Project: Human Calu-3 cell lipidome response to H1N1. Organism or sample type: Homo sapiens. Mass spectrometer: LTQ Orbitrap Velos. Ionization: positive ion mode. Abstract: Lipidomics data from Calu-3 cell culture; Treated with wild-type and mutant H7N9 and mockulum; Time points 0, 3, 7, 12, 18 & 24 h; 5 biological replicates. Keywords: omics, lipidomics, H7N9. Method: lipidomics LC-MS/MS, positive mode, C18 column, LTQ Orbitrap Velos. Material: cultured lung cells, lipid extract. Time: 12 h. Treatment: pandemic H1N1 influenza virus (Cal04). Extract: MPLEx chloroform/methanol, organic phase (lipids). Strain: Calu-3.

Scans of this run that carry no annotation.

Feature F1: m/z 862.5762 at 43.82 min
238.0070 6
301.0260 5
428.0112 3
495.2382 5
504.3127 6
505.1588 14
506.1953 13
520.5565 30
523.2332 11
538.5802 14
550.1615 4
558.3733 6
580.3851 16
626.3905 4
636.2960 3
663.5999 7
675.6190 5
760.9777 10
761.6293 20
762.3849 4
788.7009 11
799.3071 7
802.0424 8
802.7191 6
803.7319 6
831.5349 6
844.6124 100
845.5920 4

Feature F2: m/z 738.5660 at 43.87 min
155.0174 6
173.1438 1
184.0033 100
184.9722 3
191.1631 2
205.1895 1
210.9641 9
219.1960 1
247.1973 7
265.2191 25
275.3243 2
285.2820 6
303.2789 17
321.2913 8
323.3261 3
339.3273 2
401.2966 12
419.2429 10
457.3070 9
475.2990 12
529.5820 4
597.5920 2
603.5936 42
640.4434 5
680.5471 3
683.5959 2
720.5759 2
721.5449 2

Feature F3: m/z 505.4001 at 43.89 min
160.1511 5
191.2162 23
231.1293 7
263.2197 10
287.0129 12
357.2396 12
359.4044 20
385.2461 5
395.3108 23
435.0156 13
444.4243 11
451.3287 7
467.4697 6
487.4245 100

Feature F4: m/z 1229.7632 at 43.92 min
380.3300 4
526.6168 8
568.0146 4
577.4188 14
651.0282 10
819.9819 5
829.9200 7
864.5192 4
891.3793 6
892.7047 6
938.8871 6
970.6149 3
983.4717 9
1006.6689 4
1008.8055 18
1010.5342 8
1012.8064 7
1017.4618 14
1025.7378 5
1026.6390 6
1099.9663 8
1135.8427 6
1155.7957 8
1168.6121 2
1187.4413 5
1188.3728 12
1211.8623 100
1212.9755 5

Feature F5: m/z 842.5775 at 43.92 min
95.8839 3
95.9677 2
129.9142 2
184.0730 55
185.0762 8
186.1443 3
188.8442 3
236.9050 3
262.2521 12
263.2552 6
265.0112 6
283.0183 100
400.7165 3
429.4066 3
477.1987 3
526.7311 3
561.5235 20
581.2928 4
691.9157 3
784.0616 3
787.5693 3
822.0223 3

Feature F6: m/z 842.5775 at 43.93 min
263.2884 5
283.0712 20
401.4313 7
503.2364 13
518.6124 11
519.5966 23
520.5177 12
538.0321 14
561.5302 100
563.2622 7
564.4265 9
570.2683 9
578.2592 10
583.8981 21
587.2164 6
601.5153 18
607.4750 6
623.3344 5
701.9995 12
731.3728 15
742.4443 14
783.1191 9
785.8816 8
787.3981 11
798.8787 19
813.0665 6
825.6532 18
834.9780 7

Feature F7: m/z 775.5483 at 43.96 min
184.0859 100
185.1511 22
186.0821 2
285.1757 2
307.1528 3
328.3137 2
339.4097 10
393.4723 2
441.3168 1
486.4000 2
493.5691 7
505.4231 6
511.5089 3
519.3040 5
523.4841 2
551.7426 2
592.1595 3
677.7957 3
697.6036 3
702.1804 3
715.6165 1
716.4868 3
733.5469 7
739.5947 3
757.6735 38
763.5188 3

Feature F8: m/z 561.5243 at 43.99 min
113.1180 15
137.1312 17
155.1838 30
159.1828 9
177.1129 12
179.2030 21
211.1059 13
225.2708 36
237.2097 24
263.2096 51
271.9887 14
279.9462 19
281.2812 100
290.1637 11
307.3050 32
319.3586 53
321.3325 73
322.3172 9
337.3456 14
341.4115 18
346.2089 10
377.1927 15
460.1970 19
461.4292 28
477.5186 13
501.4316 10
515.4900 19
544.0682 14

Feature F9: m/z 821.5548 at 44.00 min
106.8808 7
183.9210 5
184.0729 100
185.0773 8
200.1069 4
212.8473 5
231.7918 5
245.9636 6
259.3181 5
339.2919 12
340.2940 10
415.9628 5
464.2194 8
482.2337 10
563.6376 6
685.6655 5
723.5294 20
748.9927 4
788.8697 5

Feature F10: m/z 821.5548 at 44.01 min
184.0805 29
198.0160 8
300.0016 10
347.1840 17
403.3664 15
422.0822 11
431.2906 20
455.3315 7
458.5147 10
463.3284 83
464.3128 37
465.2709 100
482.2816 14
483.3223 20
537.4641 5
544.2676 12
564.5278 36
565.4938 9
587.0776 7
612.2916 46
705.3657 24
723.6271 26
724.2411 13
767.3555 19
776.5817 10
791.5371 23
803.5525 34

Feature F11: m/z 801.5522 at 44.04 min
184.0191 83
185.1296 21
186.0854 7
219.2158 20
220.1833 7
307.0977 12
459.3616 22
460.1985 19
461.5323 7
462.3213 47
463.1078 6
493.0499 7
521.4988 22
547.9490 12
570.7524 4
589.4509 10
602.9658 6
618.6236 44
680.4812 6
683.7482 16
686.4142 16
700.8121 21
702.8696 7
739.8639 10
742.2543 76
756.8857 16
772.7972 9
783.8491 100

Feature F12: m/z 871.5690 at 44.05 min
92.0320 6
184.0735 36
204.9350 5
214.1806 5
246.0434 5
261.0303 6
276.9908 5
283.0186 100
294.2818 5
297.8278 5
313.2552 8
461.7314 6
490.6924 4
503.4232 6
530.6984 5
589.5196 22
611.5433 24
824.5630 6

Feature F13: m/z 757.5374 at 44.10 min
100.0944 2
109.1001 2
112.1503 2
112.9082 2
135.1171 4
141.0522 2
155.0101 19
164.9625 2
168.9182 2
184.0729 100
185.0769 14
186.0769 7
247.2409 3
258.3093 2
265.2512 5
299.0598 3
339.2893 36
346.9994 2
350.8935 2
359.0256 3
453.5067 2
473.8419 2
519.2258 2
542.5527 2
546.3552 2
583.0120 2

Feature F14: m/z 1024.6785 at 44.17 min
282.3190 3
463.2513 11
492.1100 2
506.4201 3
519.6564 2
520.4886 21
537.5557 2
538.5540 9
585.4093 2
607.3738 3
682.9463 2
700.8529 4
725.7533 2
745.0897 3
780.9620 5
797.6611 13
798.7106 11
811.1686 2
837.3746 2
844.6901 10
862.6750 12
863.5804 3
884.5541 3
980.6189 3
995.0270 3
996.9557 2
1006.6627 100
1007.8101 9

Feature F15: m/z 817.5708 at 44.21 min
184.9841 52
461.2784 52
510.5611 42
553.1482 40
593.9373 65
657.8286 14
701.6958 62
729.8007 100
735.1005 12
758.5410 59
774.6226 24
789.2687 31
799.8690 22
805.3646 12

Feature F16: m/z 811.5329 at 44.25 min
184.0923 76
184.9789 23
414.6583 11
472.7186 45
492.1757 18
528.2570 65
556.1949 34
593.5186 22
625.7885 100
657.4023 35
726.6952 33
735.3218 59
752.6499 95
756.0421 53
791.5363 31

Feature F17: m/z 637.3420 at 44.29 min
255.1547 2
281.2044 1
311.2022 4
315.1744 2
319.0115 2
337.1949 5
353.1980 3
355.2969 2
367.1767 10
375.1067 46
385.2501 5
417.2390 5
431.1857 100
525.2210 1
581.3235 6
605.4821 1

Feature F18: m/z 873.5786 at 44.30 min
97.1016 3
149.1290 3
181.8293 4
184.0729 100
185.0773 10
189.9368 4
222.0134 20
226.2502 3
232.1150 4
264.2644 6
276.9991 3
283.0176 8
324.8609 4
526.8931 4
555.8558 5
613.5485 15
805.1210 3
862.6182 4

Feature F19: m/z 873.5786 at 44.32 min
284.1283 21
343.3282 19
462.3703 18
472.3604 31
517.3270 22
530.5035 37
531.5804 34
533.3272 25
535.4317 18
551.3047 18
573.6215 16
590.0602 28
591.2769 22
607.5740 19
613.5013 100
614.6633 39
621.1403 15
627.4302 19
661.9144 19
712.0244 22
728.4944 16
733.6283 26
742.6139 27
772.5392 23
777.3251 34
797.6335 27
834.4946 23
855.6930 67

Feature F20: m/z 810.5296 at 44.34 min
184.0073 100
198.1999 6
228.8043 6
293.3103 5
391.6564 28
419.2340 6
541.5647 5
544.4034 13
588.4000 8
614.8069 12
625.7926 24
659.9888 12
680.8636 20
708.7462 62
709.6871 12
712.4840 26
733.3881 17
751.5699 65
779.6178 16
792.8024 77

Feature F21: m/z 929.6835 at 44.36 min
275.1842 9
285.1487 14
286.9012 39
379.1325 14
475.4559 24
604.5302 17
623.2747 25
631.2954 20
639.8325 13
644.8613 10
651.7914 14
665.4529 15
667.4900 13
687.6427 98
697.2823 14
776.7423 17
787.4377 22
841.9536 17
851.6257 18
867.7087 10
869.5479 22
873.3867 13
882.4236 18
885.5206 28
893.6339 20
909.9607 16
911.6967 100
912.5408 19

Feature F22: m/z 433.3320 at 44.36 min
98.9842 100
149.0230 4
208.9529 23
210.9498 32
212.9468 4
320.9183 6
322.9157 4

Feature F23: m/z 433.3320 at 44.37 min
80.9971 3
139.1498 2
191.2445 5
208.9929 15
211.1215 4
238.9706 1
261.2990 1
279.1960 4
289.1389 3
293.2688 2
300.9820 2
307.0412 6
308.1324 2
318.9702 21
320.8086 100
321.9489 9
322.9700 56
378.2860 3
391.2137 6
397.3664 4
400.3806 1
415.3079 16
416.0280 4

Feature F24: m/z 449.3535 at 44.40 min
85.0834 12
100.1310 5
141.1788 47
142.0620 44
143.0512 10
148.9935 3
150.0758 4
151.0183 3
237.0668 1
243.1139 2
254.1267 1
276.9455 1
289.1884 33
290.1327 77
291.1074 100
307.1122 5
308.1094 9
309.2515 11
353.1685 1
391.2826 1
406.9454 2
413.3901 1
417.1839 2
431.4318 6
432.2161 4
433.0669 3
433.8008 2

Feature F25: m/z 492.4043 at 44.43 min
123.1610 6
167.9955 4
193.1569 5
207.2558 7
226.1664 2
236.2732 43
237.2591 3
253.2503 9
264.2132 11
283.1306 2
338.2089 4
344.6892 2
379.2159 3
402.1836 2
437.4342 7
462.5639 6
472.3404 1
474.4870 100
477.3477 4

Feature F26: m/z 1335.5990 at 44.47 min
266.1381 2
384.1910 2
695.1880 2
699.3336 39
807.4534 5
808.8052 7
824.6115 4
865.4628 2
969.3712 7
970.8033 5
971.4475 3
981.4813 3
1020.8048 2
1033.0730 3
1076.3624 3
1104.8109 5
1123.9645 6
1184.7242 2
1192.6542 2
1234.7894 4
1249.7871 4
1250.7819 100
1251.4630 3
1272.8510 10
1278.0182 4
1298.1223 2
1299.7693 3
1317.8578 6

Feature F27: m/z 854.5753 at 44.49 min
184.0252 30
267.1039 18
307.8507 13
456.0719 7
472.1202 21
553.7783 18
572.1273 22
584.3688 68
627.2853 20
670.7271 38
689.4231 61
708.1653 10
725.1687 36
767.6080 100
826.7346 41
835.6895 68
841.8225 93

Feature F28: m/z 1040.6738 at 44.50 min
385.2524 7
452.4306 6
466.7260 6
556.3823 4
626.5591 9
763.8450 7
797.6188 5
826.9318 4
841.8871 34
878.7792 16
929.3296 9
966.3871 19
967.6497 16
994.9608 7
996.4653 8
997.6134 26
1008.6660 8
1012.9381 8
1021.4282 42
1022.6614 34
1028.2329 6
1040.6786 100

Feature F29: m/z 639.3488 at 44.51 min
281.0505 2
311.1896 4
312.1240 4
313.1780 2
337.2467 3
338.2098 6
339.1860 6
353.3026 34
354.2399 4
355.2305 3
367.2095 4
368.2055 13
369.2073 11
375.1016 24
376.1924 40
377.1400 31
385.2302 3
386.3077 4
387.2623 3
419.2450 3
431.2133 32
432.1662 100
433.1806 96
434.2879 4
582.3607 2
583.2908 7
607.4089 3
621.3927 2

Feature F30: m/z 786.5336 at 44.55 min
184.0623 100
220.1227 18
266.0156 19
285.2682 17
382.9768 7
390.2927 11
393.8224 6
502.2503 14
504.4098 24
505.2855 11
518.4333 19
520.2986 46
538.2234 15
558.5475 22
568.5748 19
601.6063 66
636.6002 60
645.5333 11
647.2299 11
662.6500 8
672.3763 18
683.5709 9
688.4381 44
713.5001 8
727.0157 11
730.5413 9
750.7927 41
768.6609 43

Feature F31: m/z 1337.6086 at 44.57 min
699.3789 18
700.3109 29
701.2631 100
702.4238 2
704.6626 1
970.4830 1
1252.5532 2
1319.1470 1

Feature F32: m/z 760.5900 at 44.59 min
183.9876 100
184.9177 1
504.3856 2
505.3158 1
575.5289 24
577.5868 2
619.6248 14
662.4449 5
699.4185 1
700.8909 2
701.5835 14
742.6085 10

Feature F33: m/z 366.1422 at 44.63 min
88.0907 1
125.9618 3
132.9366 3
138.0575 34
167.9663 91
186.0983 8
195.1909 4
204.0631 100
309.8762 5
349.2582 2

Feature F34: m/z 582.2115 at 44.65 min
149.1395 11
213.2170 16
242.2155 12
255.1884 22
263.2410 16
267.2434 39
287.2169 18
299.3159 34
325.3147 19
342.2941 9
344.2159 20
345.2858 18
355.2688 26
364.2746 10
383.2740 16
394.3271 25
432.3370 22
436.2460 14
454.5253 31
470.4409 11
508.4821 23
509.4426 19
513.1575 11
523.0948 12
526.4750 100
535.4490 10
539.4965 11
564.3640 39

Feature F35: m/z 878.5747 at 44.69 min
184.0594 34
281.8662 16
299.8389 17
301.1140 16
386.2381 19
536.6506 20
545.2761 30
547.2491 16
554.5760 40
555.7347 49
618.8954 16
622.4474 30
673.2412 36
679.1143 27
679.7625 19
681.2894 23
695.6638 35
699.5437 29
723.8347 18
783.0472 17
791.4229 34
817.3594 24
819.4321 94
820.0845 100
822.2682 28
831.5160 20
860.3674 98
861.4072 97

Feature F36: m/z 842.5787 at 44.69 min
184.1111 24
189.2431 14
321.8714 12
325.0981 11
337.3425 12
459.2539 17
500.5671 57
503.1960 13
513.5181 11
525.6989 10
540.3705 15
576.3009 10
603.6841 12
623.5522 16
624.4331 62
634.8531 24
646.1428 29
659.4957 100
680.8541 11
693.5470 15
745.1895 23
755.3975 36
758.6031 10
782.6077 12
784.6991 18
800.5500 15
811.5760 23
824.7375 29

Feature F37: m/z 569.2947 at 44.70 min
345.0443 18
401.1066 71
457.1690 100
513.2302 2

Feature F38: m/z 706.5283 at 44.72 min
124.9998 2
184.0730 100
185.0767 24
186.0775 11

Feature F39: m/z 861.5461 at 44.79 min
202.9667 10
257.3077 5
282.9564 100
283.7843 19
285.1129 19
434.2109 5
505.4047 7
507.1230 8
518.5989 14
537.4711 15
579.5144 45
595.3751 6
597.1221 17
599.6930 6
600.6322 9
601.5657 57
619.5784 5
660.5245 11
699.7296 7
717.3687 7
727.5293 8
757.5525 5
764.1337 5
791.3132 6
801.7147 10
804.5155 5
831.8563 12
843.5621 44

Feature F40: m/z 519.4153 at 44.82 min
151.1580 10
209.2629 4
247.1972 22
265.3076 14
280.9820 23
284.2047 22
305.2193 9
311.1834 19
360.1464 22
379.7183 13
413.1247 20
417.3736 6
439.4019 4
441.3328 21
443.4426 53
454.2193 6
459.4095 37
461.5439 18
463.4587 22
464.2272 14
474.3559 10
476.2359 16
483.5862 36
501.4539 100
502.4804 61
503.2042 36
503.8091 19
510.4550 47

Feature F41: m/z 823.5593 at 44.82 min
110.0973 6
120.9661 57
184.0729 93
185.0770 13
214.2059 6
222.0133 100
223.0176 11
252.9076 6
305.9813 25
329.2818 6
339.2883 57
365.3041 56
374.3695 5
387.2877 11
388.7215 7
458.9318 6
459.2470 33
482.5488 7
485.2635 25
537.7889 6
624.5068 12
700.8391 8
716.1440 7
762.9655 7

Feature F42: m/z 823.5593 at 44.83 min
221.8308 12
248.9046 11
306.0366 42
339.3343 34
352.0038 15
387.1861 32
441.2337 21
457.3765 27
459.3349 39
477.2582 8
485.3912 100
559.0917 21
567.2255 13
568.4271 13
580.6149 7
604.3600 10
670.5597 9
713.1289 9
722.5248 21
725.4008 74
763.4756 56
767.8846 8
769.6543 6
787.2374 13
800.1265 13
805.5400 22
808.4104 6
816.9149 16

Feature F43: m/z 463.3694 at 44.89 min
99.0567 17
141.1193 34
143.1628 8
155.1566 11
183.0089 11
193.0182 4
239.0938 4
277.2727 6
290.1904 36
291.2216 41
295.1221 17
303.3713 8
304.2116 26
305.1778 46
308.2858 20
309.2567 14
322.2349 7
323.2994 10
333.1628 18
345.3397 4
351.1924 100
403.4181 4
407.2340 5
419.3724 4
431.2137 3
445.3730 34
446.3763 6
455.0257 3

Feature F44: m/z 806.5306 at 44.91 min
283.1415 8
370.2793 56
395.4843 8
468.3290 8
481.1026 17
483.8284 15
491.4768 18
533.5898 12
538.2369 11
551.3358 17
553.8751 11
588.4651 100
589.5171 23
607.6171 43
617.0640 10
623.4994 13
625.5530 34
660.8732 9
665.2502 8
668.4594 8
682.5021 14
687.7593 9
705.7006 8
726.4437 21
746.3350 19
747.6010 38
788.6970 20
789.3049 11

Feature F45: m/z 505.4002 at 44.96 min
137.0758 11
151.0220 8
221.2585 13
228.1846 5
259.0820 14
266.2585 21
283.2047 5
309.2476 6
317.3910 6
335.4135 23
377.4410 7
389.4268 9
394.6907 10
395.4344 11
399.2136 4
407.3401 12
418.3414 12
423.6950 6
429.4569 5
435.4658 5
445.3834 9
461.4983 22
469.2145 8
473.5002 3
477.7243 4
487.3693 100
488.2881 13
496.8950 29

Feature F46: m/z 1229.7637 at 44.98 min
459.7241 66
485.5912 25
513.9380 59
520.7736 16
543.2339 59
634.1158 22
689.0405 16
695.5928 33
723.6296 65
734.4249 47
775.3884 33
861.7952 28
864.7964 12
887.7894 39
903.6395 30
907.7335 31
940.7659 40
942.5529 66
947.4691 81
948.6920 16
972.4952 33
1051.1133 33
1082.4590 71
1141.9136 9
1152.1611 37
1160.5211 18
1197.3937 27
1211.9365 100

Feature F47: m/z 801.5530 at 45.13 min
184.0421 100
219.2459 27
313.1054 4
393.7249 6
433.2882 7
444.0992 5
462.3348 5
463.3166 11
483.4199 5
489.3980 8
566.2003 5
603.5188 10
616.6071 9
618.5878 8
621.5352 6
629.6646 4
647.6105 5
659.7577 4
709.6543 5
728.5142 11
741.8252 6
742.6440 7
743.8781 4
755.6747 10
774.6005 9
783.8091 25
784.5546 28
793.1869 5

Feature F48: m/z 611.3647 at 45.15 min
131.1095 1
269.1324 2
307.2829 2
499.1787 10
555.3292 100
556.1161 1

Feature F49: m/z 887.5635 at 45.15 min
107.0874 6
133.1090 6
159.9348 6
184.0728 100
185.0770 10
235.0352 6
283.0185 10
299.3259 7
313.2784 8
315.2672 9
367.3659 5
367.3806 5
371.2954 17
442.0707 6
447.1794 7
499.2443 11
627.5352 21
828.5493 14

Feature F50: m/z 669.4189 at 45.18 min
358.3461 30
369.3458 10
371.2678 21
384.1664 11
400.4730 4
415.4394 20
429.4640 56
509.7691 13
537.3647 15
544.5898 19
545.7477 28
584.5407 14
613.3952 100
614.3333 71
616.9766 3
628.3488 10
633.6849 19
641.6505 38
651.5472 10
652.6262 51

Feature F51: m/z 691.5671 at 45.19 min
124.9997 2
184.0730 100
185.0767 25
186.0774 11
